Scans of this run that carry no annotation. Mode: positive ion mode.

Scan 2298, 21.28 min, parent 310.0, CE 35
strong (>30%): 243.9 245.9 267.8 281.9
medium (5-30%): 176.9 201.9 203.9 208.0 209.0 210.0 210.9 244.9 246.9 266.8 268.9 280.9 283.0
weak (<5%): 174.9

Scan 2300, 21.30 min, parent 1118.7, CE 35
strong (>30%): 1101.3
medium (5-30%): 653.2 719.6 784.2 810.2 857.9 968.9 1003.0 1019.3 1025.1 1051.2 1058.3 1069.0 1071.6 1081.3 1096.4 1098.4 1098.7

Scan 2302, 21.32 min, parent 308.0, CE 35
strong (>30%): 201.9 244.0 265.8 279.9
medium (5-30%): 174.8 175.0 208.0 209.0 245.0 266.8 280.9
weak (<5%): 179.9 203.0 210.0 216.0 237.9 245.9 290.0

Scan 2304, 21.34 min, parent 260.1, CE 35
strong (>30%): 97.9 242.0
medium (5-30%): 98.9 243.0
weak (<5%): 140.0

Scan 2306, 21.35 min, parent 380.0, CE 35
strong (>30%): 310.9 311.9
medium (5-30%): 309.9 312.9
weak (<5%): 333.0

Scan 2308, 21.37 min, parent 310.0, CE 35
strong (>30%): 246.0 267.8 282.0
medium (5-30%): 175.0 176.9 201.9 203.9 209.0 210.0 243.9 245.0 247.0 266.9 268.9 281.0 283.0
weak (<5%): 211.0 267.1

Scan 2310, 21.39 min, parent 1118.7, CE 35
strong (>30%): 970.1 1052.9 1089.1 1101.0 1101.3 1101.5 1101.8
medium (5-30%): 896.4 908.5 956.0 976.5 1026.3 1034.1 1080.5 1096.7 1099.2 1100.5 1102.0

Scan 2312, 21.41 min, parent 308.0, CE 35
strong (>30%): 244.0 265.9 279.9
medium (5-30%): 174.9 180.0 201.9 207.9 209.0 245.0 266.8 280.9
weak (<5%): 202.9 215.9 222.9 237.7 246.0

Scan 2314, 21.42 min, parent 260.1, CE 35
strong (>30%): 97.9 242.0
medium (5-30%): 98.9 243.1
weak (<5%): 139.9

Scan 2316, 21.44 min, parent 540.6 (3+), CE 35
strong (>30%): 736.3 736.7 737.3
medium (5-30%): 491.2 491.6 497.7 509.6 525.3 525.7
weak (<5%): 378.2 498.1 510.4 530.1 582.6 626.3 679.8 680.1 737.9

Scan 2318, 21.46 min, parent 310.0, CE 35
strong (>30%): 246.0 267.9 281.9
medium (5-30%): 176.8 201.9 203.9 207.9 208.9 210.0 244.0 245.0 247.0 266.9 268.8 280.9 282.8 283.0
weak (<5%): 174.9

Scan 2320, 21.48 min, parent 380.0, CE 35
strong (>30%): 310.9 311.9
medium (5-30%): 309.9 312.9

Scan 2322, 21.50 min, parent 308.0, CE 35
strong (>30%): 201.9 243.9 265.8 279.9
medium (5-30%): 174.9 179.9 208.0 209.0 245.0 266.9 280.9
weak (<5%): 202.8 210.0 216.0 222.9 237.9 245.8 246.0

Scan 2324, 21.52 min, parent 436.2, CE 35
strong (>30%): 417.9
weak (<5%): 288.1 322.0 418.9

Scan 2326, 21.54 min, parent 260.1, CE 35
strong (>30%): 97.9 242.0
medium (5-30%): 98.9 243.0
weak (<5%): 140.0

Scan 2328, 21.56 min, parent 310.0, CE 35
strong (>30%): 244.0 245.9 267.8 281.9
medium (5-30%): 174.9 176.9 201.9 203.8 207.9 209.0 210.0 245.0 246.9 266.9 268.8 280.9 282.9
weak (<5%): 202.8

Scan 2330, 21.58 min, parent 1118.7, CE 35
strong (>30%): 1095.8 1101.3
medium (5-30%): 635.8 781.2 810.8 838.5 865.5 875.2 908.2 928.4 958.3 1014.0 1068.1 1071.4 1081.0 1082.0 1099.2 1100.7

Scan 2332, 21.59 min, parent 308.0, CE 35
strong (>30%): 201.9 243.9 265.8 279.9
medium (5-30%): 174.9 180.0 202.9 208.0 209.0 244.9 266.8 280.9
weak (<5%): 210.0 215.9 237.8 246.0 267.9 282.0

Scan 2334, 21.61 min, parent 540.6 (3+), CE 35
strong (>30%): 736.3 736.7 737.2
medium (5-30%): 491.1 491.5 509.5 509.8 525.5 525.7 679.8 680.3 737.8
weak (<5%): 497.6 498.0 498.2 510.3 626.3 680.0

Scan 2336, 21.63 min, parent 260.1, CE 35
strong (>30%): 97.9 241.9
medium (5-30%): 98.9 243.0
weak (<5%): 139.9 217.9

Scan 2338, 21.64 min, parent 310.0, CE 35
strong (>30%): 244.0 246.0 267.9 281.9
medium (5-30%): 174.9 176.9 201.9 203.9 208.0 209.0 239.9 245.0 246.9 266.9 268.9 280.8 281.0 282.9

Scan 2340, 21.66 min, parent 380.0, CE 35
strong (>30%): 310.9 311.8
medium (5-30%): 309.9 312.8

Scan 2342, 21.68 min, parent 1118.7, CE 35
strong (>30%): 667.2 840.7 1039.9 1060.3 1073.1 1091.5 1092.5 1101.1 1101.3 1101.5
medium (5-30%): 764.1 821.3 1013.6 1017.5 1023.7 1069.2 1078.3 1099.1

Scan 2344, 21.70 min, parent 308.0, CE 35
strong (>30%): 201.9 243.9 265.8 279.9
medium (5-30%): 174.9 207.9 209.0 215.8 244.9 245.8 266.8 280.9
weak (<5%): 180.0 202.9 209.8 223.0 280.6 282.0

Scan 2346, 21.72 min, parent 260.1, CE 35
strong (>30%): 97.9 242.0
medium (5-30%): 98.9 243.0
weak (<5%): 139.9

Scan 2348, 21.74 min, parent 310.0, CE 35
strong (>30%): 246.0 267.9 281.9
medium (5-30%): 174.9 176.9 201.9 203.9 208.9 210.0 244.0 245.0 247.0 266.8 268.9 281.0 282.9
weak (<5%): 208.0 239.9

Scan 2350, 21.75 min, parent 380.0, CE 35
strong (>30%): 310.9 311.9
medium (5-30%): 309.9 312.9

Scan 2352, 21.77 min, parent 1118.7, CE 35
strong (>30%): 611.1 733.2 806.9 810.8 877.2 951.1 1028.5 1082.7 1100.9 1101.3
medium (5-30%): 902.9 918.8 953.3 963.3 1034.8 1055.0 1085.4 1089.4

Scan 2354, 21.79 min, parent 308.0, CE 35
strong (>30%): 201.9 243.9 265.8 279.9
medium (5-30%): 174.9 180.0 208.0 209.0 222.9 237.8 244.9 266.8 280.9
weak (<5%): 202.9 215.9 245.9 282.0 290.3

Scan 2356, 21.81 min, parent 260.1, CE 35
strong (>30%): 97.9 242.0
weak (<5%): 98.9 139.9 243.0

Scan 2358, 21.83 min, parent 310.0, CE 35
strong (>30%): 243.9 246.0 267.9 281.9
medium (5-30%): 174.9 176.9 201.9 202.9 203.9 208.9 209.9 245.0 247.0 266.8 268.8 281.0 282.6 282.9

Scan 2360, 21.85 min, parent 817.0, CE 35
strong (>30%): 437.9 439.9 441.9
medium (5-30%): 242.0 343.9 345.9 347.9 438.9 440.9 457.4 533.9
weak (<5%): 244.0 442.9 457.7 531.8 532.0 534.8 619.0

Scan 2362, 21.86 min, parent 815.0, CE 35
strong (>30%): 437.9 439.9
medium (5-30%): 241.9 244.0 343.9 345.9 439.0 440.8 441.9 455.2 455.5 531.7 531.9 533.9 616.8 617.0
weak (<5%): 533.6 619.0

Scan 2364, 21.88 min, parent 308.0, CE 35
strong (>30%): 201.9 244.0 265.8 279.9
medium (5-30%): 174.9 179.9 208.0 209.0 216.0 245.0 266.8 281.0
weak (<5%): 203.0 222.9 245.9 246.1 281.9 287.0

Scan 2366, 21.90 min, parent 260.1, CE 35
strong (>30%): 97.9 242.0
weak (<5%): 98.9 140.0 242.9

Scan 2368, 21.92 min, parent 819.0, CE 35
strong (>30%): 439.8 441.8
medium (5-30%): 241.9 244.0 343.9 345.9 347.9 437.9 438.8 440.8 442.8 443.8 459.3 533.9 535.9 621.0
weak (<5%): 457.5 459.7

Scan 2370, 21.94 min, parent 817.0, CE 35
strong (>30%): 438.0 439.9 441.8
medium (5-30%): 242.0 244.0 343.9 345.9 347.9 438.9 439.1 440.9 443.8 457.4 531.8 533.9 535.8 619.0
weak (<5%): 442.9

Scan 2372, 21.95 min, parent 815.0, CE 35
strong (>30%): 437.8 439.9
medium (5-30%): 241.9 343.9 345.9 438.8 440.8 441.8 442.0 457.5 531.7 532.0 533.9 617.0 619.0
weak (<5%): 243.9 342.0 535.9

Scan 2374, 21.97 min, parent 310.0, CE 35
strong (>30%): 246.0 267.9 281.9
medium (5-30%): 176.9 201.9 203.9 208.0 209.0 210.0 244.0 245.0 246.9 266.9 281.0 282.9
weak (<5%): 204.9 240.0 268.9

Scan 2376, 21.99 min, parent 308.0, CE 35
strong (>30%): 201.9 243.9 245.0 265.9 279.9
medium (5-30%): 174.9 179.9 208.0 209.0 266.9 281.0
weak (<5%): 202.9 207.7 209.9 215.9 222.9 237.9 288.9

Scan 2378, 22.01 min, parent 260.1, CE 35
strong (>30%): 97.9 242.0
medium (5-30%): 98.9
weak (<5%): 140.0 243.0

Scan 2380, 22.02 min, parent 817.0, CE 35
strong (>30%): 437.9 439.8 441.9
medium (5-30%): 241.9 243.9 343.9 345.8 347.8 438.9 440.9 531.9 533.6 533.9 619.0
weak (<5%): 442.9 443.8 535.9 797.8

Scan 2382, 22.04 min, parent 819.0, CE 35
strong (>30%): 439.9 441.9
medium (5-30%): 242.0 243.9 343.9 346.0 347.9 438.0 440.9 442.9 443.9 459.6 534.0 535.9
weak (<5%): 439.0 457.4 457.7 537.9

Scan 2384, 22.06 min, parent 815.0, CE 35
strong (>30%): 437.9 439.9
medium (5-30%): 241.9 243.8 343.7 343.9 344.9 346.0 347.9 438.9 440.9 441.9 455.4 457.4 532.0 533.9 617.0 618.9

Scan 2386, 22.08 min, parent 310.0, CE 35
strong (>30%): 244.0 246.0 267.8 281.9
medium (5-30%): 174.8 176.8 201.9 203.9 208.0 209.0 210.0 245.0 247.0 266.7 266.9 268.8 280.9 282.9

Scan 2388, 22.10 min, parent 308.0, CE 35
strong (>30%): 201.8 243.9 244.9 265.8 279.9
medium (5-30%): 174.8 208.0 209.0 266.8 280.9
weak (<5%): 179.9 202.9 215.9 222.8 237.9 246.0 281.9 291.0

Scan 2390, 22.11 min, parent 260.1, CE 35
strong (>30%): 97.9 242.0
medium (5-30%): 98.9 243.0
weak (<5%): 140.0 218.7

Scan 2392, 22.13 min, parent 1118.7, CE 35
strong (>30%): 940.3 1024.7 1077.6 1078.1 1099.2 1100.5 1101.1 1101.3 1101.6
medium (5-30%): 589.0 632.0 721.1 797.1 888.2 1020.7 1028.6 1079.6 1083.7

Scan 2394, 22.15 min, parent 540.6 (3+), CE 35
strong (>30%): 736.2 736.8 737.2
medium (5-30%): 491.1 491.4 491.8 497.6 509.5 509.9 525.4 737.7
weak (<5%): 453.6 481.9 525.9 526.1 528.9 679.7 680.1

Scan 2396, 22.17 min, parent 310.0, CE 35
strong (>30%): 245.9 267.8 281.9
medium (5-30%): 176.9 201.9 203.8 208.0 209.0 211.0 244.0 244.9 246.9 266.7 267.0 268.8 281.0 282.9
weak (<5%): 174.9

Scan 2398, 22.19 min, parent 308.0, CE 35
strong (>30%): 201.9 243.9 265.8 280.0
medium (5-30%): 174.9 207.9 208.9 245.0 266.9 280.9
weak (<5%): 179.9 202.7 202.9 237.8 238.0 246.0

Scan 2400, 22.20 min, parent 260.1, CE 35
strong (>30%): 97.9 242.0
medium (5-30%): 243.0
weak (<5%): 98.9 139.9

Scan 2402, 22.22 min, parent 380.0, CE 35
strong (>30%): 310.9 311.9
medium (5-30%): 309.9 312.9

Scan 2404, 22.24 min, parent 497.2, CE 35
strong (>30%): 221.1 249.0 364.0
medium (5-30%): 222.1 231.0 249.9 250.1 365.0 478.8 479.0 480.1
weak (<5%): 177.1 189.0 430.3 454.9 477.9 487.2 489.2

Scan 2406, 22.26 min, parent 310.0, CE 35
strong (>30%): 244.0 246.0 267.8 282.0
medium (5-30%): 176.9 201.9 203.9 208.0 209.1 209.9 210.8 211.0 245.0 246.9 266.9 268.8 281.0 283.0

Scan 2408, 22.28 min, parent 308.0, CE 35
strong (>30%): 201.9 244.0 265.8 279.9
medium (5-30%): 174.9 208.0 209.0 244.9 266.8 281.0
weak (<5%): 179.9 202.8 203.0 210.0 215.9 222.9 237.9 246.0

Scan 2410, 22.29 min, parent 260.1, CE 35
strong (>30%): 97.9 242.0
medium (5-30%): 98.9
weak (<5%): 139.9 243.1

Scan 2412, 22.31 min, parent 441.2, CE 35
strong (>30%): 162.9 324.8 424.1
medium (5-30%): 262.0
weak (<5%): 144.7 262.2 323.9 325.7 330.6 348.6 378.9 396.9 422.0 422.9 423.4 425.1 427.9 430.7

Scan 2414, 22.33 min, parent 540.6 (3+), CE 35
strong (>30%): 736.3 736.8 737.2
medium (5-30%): 491.2 509.5 509.9 510.2 525.6 737.8
weak (<5%): 404.6 456.1 492.0 497.6 526.4 582.5 679.8 680.2 680.7

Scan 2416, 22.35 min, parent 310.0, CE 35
strong (>30%): 246.0 267.9 281.9
medium (5-30%): 175.0 176.9 201.9 203.9 208.0 209.0 243.9 245.0 247.0 268.9 280.9 282.9
weak (<5%): 210.0 210.2 266.9

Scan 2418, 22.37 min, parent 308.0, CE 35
strong (>30%): 201.9 243.9 265.8 279.9
medium (5-30%): 174.9 208.0 209.0 245.0 266.9 280.9
weak (<5%): 179.9 202.9 216.0 223.0 237.9 245.9 298.1

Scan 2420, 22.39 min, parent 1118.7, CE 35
strong (>30%): 467.2 869.5 1100.6 1101.1 1101.5 1103.7
medium (5-30%): 509.1 511.1 577.2 662.2 681.1 719.9 721.3 794.1 978.0 983.8 1018.9 1099.4

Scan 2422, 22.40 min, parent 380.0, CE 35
strong (>30%): 310.9 311.9
medium (5-30%): 309.9 312.8

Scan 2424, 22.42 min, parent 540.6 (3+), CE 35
strong (>30%): 736.3 736.7
medium (5-30%): 491.3 491.8 497.7 509.5 509.8 510.1 525.5 525.8 737.2
weak (<5%): 456.1 482.2 582.6 626.2 679.8 680.2 737.8

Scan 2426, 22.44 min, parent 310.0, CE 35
strong (>30%): 245.9 267.8 281.9
medium (5-30%): 176.8 201.9 204.0 209.0 239.9 244.0 245.0 246.9 266.9 268.8 280.9 283.0
weak (<5%): 174.9 180.0 210.0

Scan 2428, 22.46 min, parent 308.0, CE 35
strong (>30%): 201.9 243.9 265.8 279.9
medium (5-30%): 174.9 208.0 209.0 245.0 266.9 281.0
weak (<5%): 179.7 179.9 202.8 203.0 215.9 222.9 237.9 246.0

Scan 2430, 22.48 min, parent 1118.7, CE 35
strong (>30%): 810.8 1059.1 1087.1 1093.6 1101.3 1106.6
medium (5-30%): 591.0 883.2 985.9 1045.4 1052.7 1057.4 1058.3 1071.6 1074.4 1078.0 1091.5 1099.3

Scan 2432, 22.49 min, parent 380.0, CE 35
strong (>30%): 310.9 311.9
medium (5-30%): 200.9 309.8 312.9
weak (<5%): 361.8 362.5

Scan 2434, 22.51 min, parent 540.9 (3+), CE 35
strong (>30%): 736.4 736.7
medium (5-30%): 491.3 491.8 497.6 509.6 525.7 737.2 737.7
weak (<5%): 481.8 492.0 510.1 510.4 526.1 582.5 583.1 679.8 680.2

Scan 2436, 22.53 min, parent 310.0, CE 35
strong (>30%): 243.9 246.0 267.8 282.0
medium (5-30%): 177.0 201.8 203.9 208.0 209.0 210.0 245.0 247.0 266.7 266.9 281.0 282.9
weak (<5%): 239.9 268.8

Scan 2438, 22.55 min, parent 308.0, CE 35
strong (>30%): 201.8 243.9 245.0 265.8 279.9
medium (5-30%): 174.9 208.0 209.0 266.8 281.0
weak (<5%): 179.9 202.9 210.0 216.0 222.8 237.9 245.9 261.0

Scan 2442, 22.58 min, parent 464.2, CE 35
strong (>30%): 264.0 313.9
medium (5-30%): 247.0 265.1 269.0 314.9 315.1 331.9 351.1 446.0 447.1
weak (<5%): 133.0 218.8 219.0 287.0 332.9 333.1 448.0

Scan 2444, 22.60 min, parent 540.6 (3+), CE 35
strong (>30%): 736.2 736.9
medium (5-30%): 491.0 491.2 491.5 509.7 525.4 525.8 582.9 680.2
weak (<5%): 462.1 481.8 482.0 497.8 498.0 582.5 680.6 737.8

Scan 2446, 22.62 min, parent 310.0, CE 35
strong (>30%): 246.0 267.9 281.9
medium (5-30%): 174.9 176.8 177.0 201.9 202.9 203.9 208.9 211.1 243.9 245.0 246.9 266.9 268.9 280.9 282.9

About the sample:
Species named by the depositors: Lotus japonicus
Mass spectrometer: LTQ-FT (Thermo Fisher Scientific)
Sample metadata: tissue: leaf; organism: Lotus japonicus; ecotype: B-129
Data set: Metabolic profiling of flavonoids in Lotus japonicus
